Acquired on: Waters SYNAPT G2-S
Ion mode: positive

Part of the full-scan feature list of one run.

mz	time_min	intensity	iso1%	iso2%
818.2234	5.48	3.6e3	-	-
341.0638	5.48	3.5e3	-	-
633.0967	5.48	3.4e3	-	-
449.1563	5.48	3.3e3	-	-
811.2660	5.48	2.8e3	169	-
755.3019	5.48	2.7e3	-	-
691.2363	5.48	2.6e3	-	-
747.2600	5.48	2.6e3	-	-
823.1789	5.48	2.5e3	-	-
555.2179	5.48	2.2e3	-	-
802.3378	5.48	2.2e3	-	-
333.1682	5.48	2.1e3	-	-
495.1616	5.48	2.0e3	-	-
533.1409	5.48	2.0e3	-	-
531.2352	5.48	1.8e3	-	-
281.1007	5.48	1.5e3	-	-
517.1667	5.48	1.5e3	-	-
774.2166	5.48	1.3e3	-	-
100.0759	5.54	5.0e3	-	-
834.5942	5.54	4.7e3	57	22
552.2682	5.54	3.5e3	-	-
385.2715	5.54	3.1e3	-	-
578.2395	5.54	2.1e3	-	-
608.2369	5.54	2.0e3	-	-
841.1565	5.54	2.0e3	-	-
221.0828	5.54	1.5e3	-	-
550.1537	5.54	1.3e3	-	-
183.1141	5.54	1.2e3	-	-
229.1558	5.54	9.1e2	-	-
780.5481	5.60	5.5e3	47	-
547.3295	5.60	4.7e3	-	-
756.5489	5.60	4.4e3	45	-
281.0499	5.60	4.0e3	-	-
314.0905	5.60	4.0e3	-	-
106.0502	5.60	3.7e3	-	-
580.3034	5.60	3.4e3	-	-
296.2937	5.60	3.3e3	-	-
564.2664	5.60	3.1e3	-	-
125.1075	5.60	3.0e3	-	-
812.6059	5.60	2.8e3	-	-
732.5497	5.60	2.5e3	-	-
568.2613	5.60	2.5e3	-	-
836.2329	5.60	2.2e3	55	-
429.0857	5.60	1.8e3	-	-
689.3437	5.60	1.7e3	-	-
371.3252	5.60	1.6e3	-	-
310.2004	5.60	1.4e3	-	-
327.1987	5.60	1.1e3	-	-
227.1389	5.69	6.8e3	-	-
644.3728	5.69	5.4e3	-	-
796.5196	5.69	5.0e3	49	-
208.1691	5.69	5.0e3	-	-
528.2688	5.69	4.8e3	-	-
642.3582	5.69	4.7e3	-	-
584.2357	5.69	3.7e3	-	-
305.3020	5.69	3.2e3	-	-
663.4495	5.69	3.0e3	53	-
421.2679	5.69	3.0e3	-	-
441.2383	5.69	2.9e3	-	-
613.1802	5.69	2.4e3	-	-
798.5312	5.69	2.3e3	-	-
688.1966	5.69	2.1e3	-	-
764.5194	5.69	2.1e3	-	-
822.5316	5.69	1.9e3	-	-
343.2945	5.69	1.8e3	-	-
305.1558	5.69	1.4e3	-	-
503.1045	5.69	1.3e3	-	-
538.1602	5.69	1.3e3	-	-
805.5508	5.69	1.1e3	-	-
101.0599	5.75	6.7e3	-	-
640.3388	5.75	2.6e3	-	-
374.2511	5.75	2.2e3	-	-
532.3005	5.75	2.0e3	-	-
323.1952	5.75	1.6e3	-	-
322.2107	5.75	1.5e3	-	-
845.5230	5.75	1.4e3	-	-
768.5465	5.75	1.4e3	-	-
824.5460	5.75	1.1e3	-	-
357.0660	5.75	1.0e3	-	-
697.2102	5.83	5.1e3	-	-
230.2471	5.83	4.9e3	-	-
681.2372	5.83	4.8e3	-	-
835.2326	5.83	4.4e3	-	-
287.2354	5.83	3.9e3	-	-
317.0617	5.83	3.5e3	-	-
363.2861	5.83	3.5e3	-	-
173.0921	5.83	3.3e3	-	-
155.0102	5.83	2.7e3	-	-
762.2090	5.83	2.4e3	-	-
194.1535	5.83	2.3e3	-	-
341.0165	5.83	1.9e3	-	-
599.4999	5.83	1.8e3	-	-
298.1750	5.83	1.6e3	-	-
429.3192	5.83	1.5e3	-	-
509.3574	5.83	1.0e3	-	-
637.2726	5.89	4.2e3	-	-
118.0865	5.89	3.2e3	-	-
633.3518	5.89	2.9e3	-	-
441.2958	5.89	1.2e3	-	-
828.5463	5.89	1.2e3	-	-
227.1806	5.89	1.1e3	-	-
349.1829	5.89	1.1e3	-	-
687.1981	5.97	5.3e3	-	-
161.1071	5.97	4.6e3	-	-
166.0860	5.97	4.4e3	-	-
149.0598	5.97	3.4e3	-	-
337.2716	5.97	2.8e3	-	-
820.5211	5.97	2.4e3	49	-
832.5849	5.97	2.4e3	-	-
627.5301	5.97	2.3e3	-	-
131.0491	5.97	1.8e3	-	-
393.2391	5.97	1.5e3	-	-
781.2564	5.97	1.4e3	-	-
308.1845	5.97	1.3e3	-	-
103.0547	5.97	1.2e3	-	-
159.1166	5.97	1.1e3	-	-
209.1710	5.97	9.5e2	-	-
155.0817	6.03	6.4e3	-	-
595.2808	6.03	4.8e3	-	-
431.2744	6.03	3.6e3	-	-
199.1071	6.03	3.0e3	-	-
646.3314	6.03	2.5e3	-	-
125.0710	6.03	2.1e3	-	-
579.2910	6.03	1.9e3	-	-
169.0975	6.03	1.8e3	-	-
165.1028	6.03	1.6e3	-	-
137.0709	6.03	1.6e3	-	-
261.1290	6.03	1.1e3	-	-
673.0424	6.03	1.0e3	-	-
164.0561	6.09	4.5e3	-	-
452.1010	6.09	3.1e3	-	-
258.2781	6.09	2.7e3	-	-
277.1032	6.09	1.4e3	-	-
512.1008	6.09	1.3e3	-	-
631.1103	6.18	4.3e3	53	-
266.1377	6.18	3.9e3	-	-
598.3317	6.18	3.2e3	-	-
180.1493	6.18	2.9e3	-	-
112.8958	6.18	2.8e3	-	-
468.0753	6.18	2.3e3	-	-
309.2163	6.18	2.1e3	-	-
361.3640	6.18	1.5e3	-	-
114.8932	6.18	1.4e3	-	-
825.2843	6.18	1.1e3	-	-
284.1358	6.18	8.5e2	-	-
460.2485	6.24	4.3e3	31	-
365.1555	6.24	3.9e3	-	-
321.1295	6.24	3.0e3	-	-
441.2135	6.24	2.2e3	-	-
479.2657	6.24	1.4e3	-	-
352.2031	6.24	1.3e3	-	-
625.3557	6.24	1.2e3	-	-
203.1495	6.24	1.2e3	-	-
230.0948	6.24	9.4e2	-	-
106.0499	6.32	6.9e3	-	-
127.1231	6.32	6.6e3	-	-
152.0568	6.32	5.3e3	-	-
132.1020	6.32	2.5e3	-	-
141.0663	6.32	2.4e3	-	-
248.1857	6.32	1.7e3	-	-
123.0556	6.32	1.6e3	-	-
722.5055	6.32	1.3e3	-	-
599.1484	6.32	1.2e3	-	-
287.2351	6.38	2.5e3	-	-
244.1537	6.38	2.5e3	-	-
421.2691	6.38	2.4e3	-	-
642.1967	6.38	1.0e3	-	-
661.2660	6.46	6.2e3	-	-
269.0870	6.46	6.1e3	-	-
120.0195	6.46	5.4e3	-	-
585.2795	6.46	5.4e3	-	-
269.2253	6.46	4.7e3	-	-
637.2717	6.46	4.7e3	-	-
498.2808	6.46	4.2e3	-	-
153.0406	6.46	4.2e3	-	-
633.3525	6.46	3.8e3	-	-
363.2872	6.46	2.3e3	-	-
681.2341	6.46	2.3e3	-	-
327.2876	6.46	1.6e3	-	-
840.1604	6.46	1.3e3	-	-
619.0858	6.52	6.9e3	-	-
595.2822	6.52	5.7e3	-	-
235.0133	6.52	2.1e3	-	-
331.0237	6.52	2.0e3	-	-
322.0537	6.52	1.6e3	-	-
793.1614	6.52	1.4e3	-	-
181.0098	6.52	1.1e3	-	-
412.2826	6.58	3.9e3	-	-
229.1538	6.58	1.5e3	-	-
341.0633	6.58	6.7e2	-	-
705.1293	6.66	6.6e3	61	-
354.1828	6.66	2.9e3	-	-
290.1948	6.66	2.9e3	-	-
409.1812	6.66	2.7e3	-	-
631.1103	6.66	2.6e3	-	-
398.1724	6.66	1.7e3	-	-
301.1178	6.66	1.6e3	-	-
322.2107	6.66	1.1e3	-	-
467.1865	6.73	2.3e3	-	-
835.2365	6.73	2.1e3	-	-
678.4151	6.73	1.7e3	-	-
716.3719	6.73	1.4e3	-	-
497.2341	6.73	9.3e2	-	-
804.5509	6.73	8.1e2	-	-
726.2254	6.73	8.0e2	-	-
349.1821	6.73	7.6e2	-	-
149.0600	6.81	3.1e3	-	-
423.1607	6.81	2.8e3	-	-
163.0389	6.81	7.9e2	-	-
710.1182	6.87	5.1e3	-	-
335.1088	6.87	3.0e3	-	-
379.1346	6.87	2.9e3	-	-
126.0229	6.87	1.8e3	-	-
595.3479	6.87	1.8e3	-	-
760.5630	6.87	1.2e3	-	-
673.2299	6.87	1.1e3	-	-
429.2374	6.87	1.0e3	-	-
323.1052	6.87	9.1e2	-	-
809.5820	6.87	7.5e2	-	-
143.0727	6.95	6.3e3	-	-
142.0652	6.95	5.9e3	-	-
210.1229	6.95	4.5e3	-	-
117.0574	6.95	3.3e3	-	-
130.0654	6.95	2.9e3	-	-
301.0966	6.95	2.6e3	-	-
230.0948	6.95	1.7e3	-	-
665.1822	6.95	6.8e2	-	-
779.1465	7.01	6.6e3	75	84
705.1289	7.01	6.4e3	-	-
456.3286	7.01	3.6e3	-	-
457.2690	7.01	2.2e3	-	-
112.1123	7.01	2.0e3	-	-
553.2909	7.01	1.4e3	-	-
783.5765	7.01	1.4e3	-	-
840.1504	7.01	1.2e3	-	-
509.3572	7.01	9.6e2	-	-
796.5203	7.07	4.1e3	-	-
682.1898	7.07	3.3e3	-	-
844.5217	7.07	2.8e3	38	-
176.1279	7.07	2.7e3	-	-
555.1225	7.07	2.2e3	-	-
701.4061	7.07	2.2e3	-	-
599.1509	7.07	1.2e3	-	-
764.2751	7.07	1.2e3	-	-
495.1612	7.07	1.2e3	-	-
534.1806	7.07	9.8e2	-	-
310.2005	7.07	8.3e2	-	-
238.0776	7.07	8.2e2	-	-
612.1703	7.07	8.0e2	-	-
786.3129	7.07	5.5e2	-	-
361.0603	7.15	6.8e3	-	-
278.1310	7.15	6.3e3	-	-
212.9780	7.15	6.0e3	-	-
230.9498	7.15	5.9e3	-	-
100.0759	7.15	5.5e3	-	-
823.2673	7.15	5.1e3	57	37
534.2918	7.15	5.1e3	-	-
249.1336	7.15	4.8e3	-	-
469.1083	7.15	4.7e3	25	-
189.1341	7.15	4.5e3	-	-
841.2779	7.15	4.3e3	35	-
317.0705	7.15	4.3e3	-	-
761.2014	7.15	3.7e3	-	-
643.1371	7.15	3.7e3	-	-
381.2498	7.15	3.4e3	-	-
436.1274	7.15	3.4e3	-	-
529.1070	7.15	3.2e3	-	-
773.2143	7.15	3.1e3	-	-
703.1391	7.15	2.9e3	-	-
631.1391	7.15	2.7e3	-	-
721.1491	7.15	2.6e3	-	-
551.1847	7.15	2.6e3	-	-
197.0043	7.15	2.3e3	-	-
129.1390	7.15	2.3e3	-	-
495.1239	7.15	2.2e3	-	-
811.2671	7.15	2.1e3	-	-
200.1753	7.15	1.9e3	-	-
785.2191	7.15	1.7e3	-	-
453.2072	7.15	1.6e3	-	-
581.1755	7.15	1.6e3	-	-
803.2289	7.15	1.5e3	-	-
537.1519	7.15	1.5e3	-	-
673.0429	7.15	1.2e3	-	-
518.3206	7.15	1.1e3	-	-
657.0709	7.15	1.1e3	-	-
116.0709	7.15	1.1e3	-	-
544.3360	7.15	1.1e3	-	-
539.1506	7.15	1.1e3	-	-
744.1988	7.15	9.8e2	-	-
178.1432	7.15	8.2e2	-	-
633.0949	7.15	7.4e2	-	-
430.3142	7.21	6.5e3	-	-
176.0654	7.21	3.7e3	-	-
284.1364	7.21	3.4e3	-	-
230.0694	7.21	3.3e3	-	-
593.3298	7.21	2.2e3	-	-
374.1474	7.21	1.7e3	-	-
237.1339	7.21	1.6e3	-	-
744.2246	7.21	1.4e3	-	-
260.0518	7.30	4.3e3	-	-
112.8960	7.30	3.1e3	-	-
144.0658	7.30	2.2e3	-	-
155.0821	7.30	2.2e3	-	-
186.0759	7.30	1.9e3	-	-
126.0548	7.30	1.5e3	-	-
686.1876	7.30	1.4e3	-	-
168.0654	7.30	1.1e3	-	-
139.9148	7.30	1.0e3	-	-
114.8933	7.36	1.4e3	-	-
461.2527	7.36	1.0e3	-	-
208.0129	7.44	3.7e3	-	-
192.0391	7.44	2.3e3	-	-
252.0520	7.44	1.1e3	-	-
209.0082	7.44	4.2e2	-	-
202.1067	7.50	6.6e3	-	-
218.1381	7.50	6.6e3	-	-
242.0993	7.50	5.3e3	-	-
184.0964	7.50	4.9e3	-	-
174.0386	7.50	4.4e3	-	-
280.0549	7.50	2.4e3	-	-
216.0538	7.55	6.8e3	-	-
132.1022	7.55	2.8e3	-	-
124.0244	7.63	1.5e3	-	-
240.1083	7.69	3.2e3	-	-
278.0640	7.69	2.1e3	-	-
209.9958	7.69	1.9e3	-	-
171.0762	7.69	1.4e3	-	-
486.5042	7.69	5.8e2	-	-
242.9595	7.77	6.1e3	-	-
150.0220	7.77	4.4e3	-	-
133.0318	7.77	3.6e3	-	-
108.0116	7.77	2.3e3	-	-
211.0115	7.77	1.5e3	-	-
611.1864	7.77	1.2e3	-	-
597.1769	7.77	4.0e2	-	-
830.2188	7.83	8.0e2	-	-
486.4979	7.83	7.7e2	-	-
130.0503	7.83	6.8e2	-	-
150.0587	7.83	4.8e2	-	-
685.2007	7.91	4.0e3	-	-
158.1175	7.91	3.4e3	-	-
243.0945	7.91	3.3e3	-	-
758.5644	7.91	2.9e3	51	-
266.0922	7.91	2.6e3	-	-
806.5663	7.91	2.0e3	-	-
782.5648	7.91	1.7e3	-	-
354.1834	7.91	1.4e3	-	-
440.1010	7.91	1.4e3	-	-
205.9613	7.91	1.3e3	-	-
760.5752	7.91	1.2e3	-	-
398.1723	7.91	1.1e3	-	-
123.0549	7.91	1.1e3	-	-
613.1794	7.91	6.2e2	-	-
743.2930	7.91	5.8e2	-	-
688.1946	7.91	5.8e2	-	-
223.1915	7.91	4.3e2	-	-
503.1065	7.91	3.7e2	-	-
176.8751	7.97	5.3e3	-	-
160.9013	7.97	3.9e3	-	-
779.1453	7.97	3.2e3	56	-
686.1991	7.97	3.1e3	-	-
705.1275	7.97	2.9e3	65	65
257.1463	7.97	2.5e3	-	-
321.1299	7.97	2.0e3	-	-
144.9275	7.97	1.1e3	-	-
782.1472	7.97	1.1e3	-	-
759.5592	7.97	1.1e3	-	-
194.1530	7.97	1.1e3	-	-
145.1048	7.97	1.0e3	-	-
277.1033	7.97	9.4e2	-	-
661.2230	7.97	8.2e2	-	-
209.1527	7.97	7.5e2	-	-
136.9403	7.97	6.3e2	-	-
303.2300	7.97	5.5e2	-	-
681.1145	7.97	5.3e2	-	-
375.3567	7.97	4.0e2	-	-
212.2375	7.97	3.5e2	-	-
208.1696	8.03	2.5e3	-	-
365.1553	8.03	2.5e3	-	-
272.1964	8.03	1.3e3	-	-
682.1889	8.03	1.2e3	-	-
580.1389	8.03	1.1e3	-	-
361.3640	8.03	9.8e2	-	-
474.1446	8.03	9.6e2	-	-
249.1337	8.03	8.4e2	-	-
631.1075	8.03	8.1e2	-	-
184.0734	8.03	6.7e2	-	-
268.2630	8.03	6.6e2	-	-
346.3096	8.03	5.5e2	-	-
439.1927	8.03	5.3e2	-	-
483.2174	8.03	4.5e2	-	-
439.0989	8.11	5.4e3	-	-
287.2428	8.11	3.9e3	-	-
761.2128	8.11	2.0e3	-	-
770.1686	8.11	1.8e3	-	-
841.2822	8.11	1.2e3	-	-
721.5007	8.11	1.2e3	-	-
285.3335	8.11	1.1e3	-	-
178.1436	8.11	7.3e2	-	-
354.2370	8.11	6.1e2	-	-
